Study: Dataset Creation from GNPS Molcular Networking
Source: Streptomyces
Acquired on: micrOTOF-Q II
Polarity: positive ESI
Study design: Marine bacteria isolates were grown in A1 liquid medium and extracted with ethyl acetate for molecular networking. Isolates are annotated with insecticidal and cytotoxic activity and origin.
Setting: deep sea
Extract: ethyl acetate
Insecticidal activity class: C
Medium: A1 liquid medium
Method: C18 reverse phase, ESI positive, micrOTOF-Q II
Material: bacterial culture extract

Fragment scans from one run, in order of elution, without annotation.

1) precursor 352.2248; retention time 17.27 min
95.011 14
105.064 100
107.088 30
109.069 13
119.092 20
120.041 16
132.048 33
140.051 13
150.051 20
155.077 13
206.089 15
255.080 20
271.106 16
281.232 15
285.093 14
289.025 14
291.075 52
292.077 22
299.230 17
304.094 17
308.140 85
318.142 14
319.272 17
323.091 61
333.096 16
334.178 16
335.128 35
350.176 27

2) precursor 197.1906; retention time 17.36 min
91.051 10
94.067 4
95.081 100
96.083 11
97.026 8
97.110 3
98.051 4
99.070 7
107.059 9
108.046 3
109.098 52
110.103 16
114.097 2
116.106 2
121.069 3
122.063 4
123.115 29
124.114 3
125.074 3
136.013 3
137.131 3
155.071 3
167.089 4

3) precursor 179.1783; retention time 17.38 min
77.065 30
91.055 38
93.064 35
95.081 100
99.036 44
103.048 22
104.051 32
105.060 31
106.061 37
107.086 70
108.078 34
109.103 87
120.032 28
121.083 50
128.040 9
133.079 28
146.082 48
149.159 16
163.158 30

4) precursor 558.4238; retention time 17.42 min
105.063 14
107.076 5
117.091 24
175.132 5
272.110 5
273.105 6
277.083 6
280.226 9
291.217 18
302.199 7
335.147 5
337.231 5
349.250 10
350.268 6
367.274 10
377.145 6
390.231 5
407.304 6
409.151 100
410.157 28
411.156 8
446.235 6
539.169 6
541.393 43
542.389 21
543.271 9
543.419 7
556.222 14

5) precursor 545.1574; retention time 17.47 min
91.059 4
104.049 5
105.061 4
272.155 5
273.164 4
290.178 7
300.083 4
302.191 6
312.140 4
339.118 5
340.141 4
346.137 3
367.109 7
368.108 5
373.283 4
398.118 18
405.116 4
412.155 3
465.179 4
466.188 18
467.170 6
474.677 4
484.142 4
485.198 4
493.265 4
527.254 4
543.190 7
545.162 100

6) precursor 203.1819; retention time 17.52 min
91.061 38
93.065 31
95.088 30
103.045 52
104.057 37
104.977 13
105.066 88
107.084 64
110.991 37
115.052 65
116.054 26
117.067 64
119.089 100
123.105 42
128.073 42
131.077 19
134.124 32
184.198 8

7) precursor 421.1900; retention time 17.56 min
104.047 3
105.068 6
107.081 3
111.011 2
117.076 2
126.008 3
130.060 3
136.071 2
286.137 3
297.082 4
317.138 3
317.660 3
333.198 4
336.093 2
340.305 2
350.206 6
351.211 15
361.244 2
369.221 12
370.216 6
385.230 4
387.199 3
401.154 3
403.153 3
403.265 5
404.185 4
419.267 22
421.191 100

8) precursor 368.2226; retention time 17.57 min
97.056 24
104.048 26
105.071 47
110.057 22
115.105 18
118.054 21
119.076 34
129.052 21
132.042 35
133.070 18
157.122 18
267.120 18
269.099 18
283.154 18
303.070 20
307.106 25
308.174 19
322.186 19
329.168 20
331.304 35
335.254 21
336.082 35
350.212 78
351.124 19
351.219 43
352.203 55
364.029 18
368.219 100

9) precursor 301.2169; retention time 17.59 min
92.044 19
95.080 19
103.051 27
104.050 75
105.068 100
109.088 58
115.056 26
117.066 16
130.066 25
131.099 15
134.067 18
136.111 28
142.058 22
144.070 25
148.064 17
150.043 20
161.098 22
220.251 26
249.123 23
257.073 13
267.109 13
271.190 27
272.123 22
281.109 23
282.068 21
283.080 22
284.130 59
285.183 50

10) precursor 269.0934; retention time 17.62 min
91.050 4
103.050 5
117.058 9
126.049 3
127.052 24
128.050 42
129.057 12
130.064 11
131.063 3
140.047 17
142.052 3
145.060 11
146.058 14
153.054 9
154.065 100
155.063 48
156.067 5
180.069 4
181.079 29
182.077 9
209.071 3
227.083 16
228.080 5
237.061 3
255.075 62
256.080 15
257.092 3
269.094 12

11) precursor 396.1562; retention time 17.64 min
91.051 2
95.082 3
103.055 4
105.069 13
106.074 3
107.079 8
109.097 4
117.062 3
119.083 9
121.024 3
121.100 2
130.063 2
145.108 2
261.183 2
274.083 4
292.099 11
293.097 4
339.272 3
341.269 3
343.270 4
356.296 2
357.299 3
358.298 9
359.300 3
364.170 5
381.200 30
382.188 3
396.157 100

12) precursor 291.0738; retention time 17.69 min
91.048 13
97.004 6
103.051 11
104.046 12
105.072 15
106.063 5
110.098 6
116.045 8
119.060 4
120.077 7
122.001 6
131.069 7
132.046 9
133.963 5
153.131 3
250.079 8
257.074 6
258.231 3
261.124 8
262.083 5
269.771 4
270.708 3
273.127 6
274.086 10
276.005 6
276.106 4
289.135 5
291.071 100

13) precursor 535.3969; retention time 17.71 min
132.043 2
143.081 1
272.146 1
285.130 1
291.070 1
323.096 1
379.178 2
389.126 1
397.200 3
398.188 1
399.155 1
403.215 1
438.184 1
439.170 2
440.172 2
455.139 1
456.213 1
457.178 1
473.176 1
491.154 1
516.209 1
517.159 1
518.170 2
519.141 1
520.139 3
533.207 2
533.381 15
535.394 100

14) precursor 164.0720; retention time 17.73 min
105.067 100
107.078 16
117.005 23
117.058 24
121.095 20
123.039 14

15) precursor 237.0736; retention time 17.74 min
92.051 22
93.073 14
95.081 54
103.049 9
104.059 20
105.071 100
107.029 6
107.083 16
109.097 17
111.085 20
115.047 11
116.061 15
117.018 15
117.064 17
118.055 16
119.091 15
121.114 14
123.122 9
127.051 15
128.054 11
130.066 12
133.063 7
153.048 10
154.994 5
155.076 13
158.103 19
159.122 22
169.076 10

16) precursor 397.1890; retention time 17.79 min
91.048 25
105.069 98
107.078 24
109.067 89
110.102 23
120.081 16
127.069 19
260.087 15
267.185 25
278.104 15
283.126 16
289.126 18
311.098 17
317.083 17
320.197 17
327.238 32
329.269 23
333.135 17
337.147 19
345.261 34
347.220 15
360.281 32
361.271 19
363.260 58
364.264 18
379.177 100
380.185 22
381.189 30

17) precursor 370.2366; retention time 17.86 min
91.053 4
93.067 4
104.051 3
105.067 19
106.066 4
107.084 8
117.063 3
119.083 9
123.111 3
132.044 20
133.050 3
150.054 5
294.185 5
295.181 2
298.179 5
312.194 100
313.200 23
314.206 2
350.211 8
351.208 6
352.208 7
353.227 5
368.220 40

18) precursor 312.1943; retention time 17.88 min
93.075 27
95.081 100
99.020 27
103.051 26
105.032 18
106.070 21
107.080 59
109.107 29
121.052 21
132.034 32
140.999 28
151.052 20
158.093 24
178.081 24
218.057 29
264.084 24
266.103 21
268.333 48
275.261 20
277.119 23
286.179 18
292.175 16
293.215 24
294.150 27
295.250 21
296.155 34
303.047 28
310.196 18

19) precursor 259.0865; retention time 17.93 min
92.981 10
97.062 38
105.090 62
106.075 69
107.083 100
115.046 64
115.993 14
127.030 55
129.067 61
131.087 87
135.114 39
151.094 48
183.207 17
257.181 52

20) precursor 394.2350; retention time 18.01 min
95.008 3
95.079 4
97.060 4
105.066 14
106.065 4
107.039 5
107.089 6
109.088 3
146.067 4
259.042 3
280.120 4
305.097 3
313.025 3
316.150 4
318.132 5
326.127 4
341.238 4
341.350 4
350.231 9
356.282 5
357.167 4
357.295 4
375.162 4
377.126 5
378.161 5
379.262 4
392.044 3
394.234 100

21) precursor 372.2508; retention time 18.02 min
91.051 45
93.066 15
95.081 34
97.061 7
103.051 9
105.069 100
106.069 24
107.082 80
108.080 6
109.097 49
111.106 11
116.051 5
117.068 8
119.084 45
120.088 7
121.098 36
123.116 17
132.043 5
133.097 13
134.061 48
135.112 13
139.108 5
147.114 13
150.053 4
152.071 16
354.227 6
355.257 5
370.202 4

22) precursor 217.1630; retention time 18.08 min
89.038 10
91.052 71
92.046 22
95.082 18
97.061 18
103.047 63
104.063 13
105.065 100
106.068 24
107.085 21
109.091 11
115.051 43
116.048 21
117.072 20
119.102 14
120.084 11
121.060 12
123.076 12
125.093 15
127.053 16
128.068 58
129.070 85
130.067 22
131.088 16
141.057 11
167.122 12
185.078 12
201.162 13

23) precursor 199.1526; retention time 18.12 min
91.054 38
97.020 75
104.051 46
105.073 64
107.045 87
109.057 9
110.033 42
111.075 24
114.970 18
115.053 74
118.018 21
123.036 37
125.078 39
128.059 100
129.059 35
131.113 38
137.957 21
140.051 38
146.133 47
149.070 44
153.974 9
197.119 50

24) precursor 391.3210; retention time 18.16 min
92.046 30
105.071 73
106.067 19
107.081 40
108.078 22
109.093 19
111.109 18
117.063 34
119.080 18
120.041 100
121.046 23
129.061 32
138.050 20
255.227 17
272.128 15
291.221 16
312.197 15
325.266 18
339.253 28
343.292 19
353.222 40
355.286 29
356.299 21
359.147 22
371.240 96
372.234 40
373.313 31
389.231 23

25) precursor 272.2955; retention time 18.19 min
93.065 2
95.082 13
96.084 3
97.061 7
104.053 7
105.066 24
106.068 4
107.086 10
109.082 5
115.059 2
115.982 2
117.065 10
119.078 12
120.091 5
121.094 8
123.075 3
127.073 4
129.066 4
130.128 4
131.087 3
133.103 7
134.097 4
139.079 4
144.127 3
199.114 3
253.160 3
255.212 3
272.296 100

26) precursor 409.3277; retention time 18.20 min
93.063 26
99.078 24
105.068 76
107.081 80
109.097 36
111.113 24
119.078 44
132.049 45
153.121 25
162.137 25
275.257 23
291.229 33
302.240 28
303.181 33
343.299 36
346.146 28
348.140 34
349.109 23
355.263 51
359.246 71
361.306 34
373.286 88
374.326 29
375.312 26
378.136 23
391.332 33
392.068 33
407.276 100

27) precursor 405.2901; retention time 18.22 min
105.067 4
106.067 2
108.099 2
151.065 2
268.106 2
277.172 4
351.249 2
352.222 2
353.244 2
354.241 2
369.246 2
385.269 4
386.238 2
387.261 3
388.193 2
403.282 88
405.289 100

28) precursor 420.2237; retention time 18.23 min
105.067 32
107.088 25
109.097 17
117.060 10
119.083 11
120.077 12
131.086 11
132.040 34
133.090 12
150.053 24
253.157 24
265.162 20
298.153 27
299.193 21
315.191 22
316.177 27
333.201 41
350.205 33
351.211 14
361.237 12
362.234 14
365.291 19
368.233 38
370.230 12
383.206 27
384.213 12
401.224 100
402.218 29

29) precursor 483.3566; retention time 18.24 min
101.058 13
105.065 3
109.096 5
146.045 2
266.090 3
275.169 2
300.139 3
302.112 3
303.133 3
317.134 5
329.077 2
347.147 2
348.102 3
350.174 3
352.155 3
387.209 3
400.210 3
409.289 2
414.308 3
416.186 2
425.187 6
428.326 6
429.328 4
434.172 4
446.325 2
481.193 4
481.305 4
483.355 100

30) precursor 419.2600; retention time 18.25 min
105.066 21
109.104 18
121.096 12
132.040 28
261.071 20
294.126 10
298.153 18
299.202 17
312.183 9
315.185 25
316.182 20
317.155 9
329.285 18
330.270 9
333.204 16
334.196 13
344.202 13
347.286 14
348.287 15
358.222 12
365.307 17
368.219 30
373.230 9
383.203 30
401.223 100
402.208 12
403.199 18
417.241 25
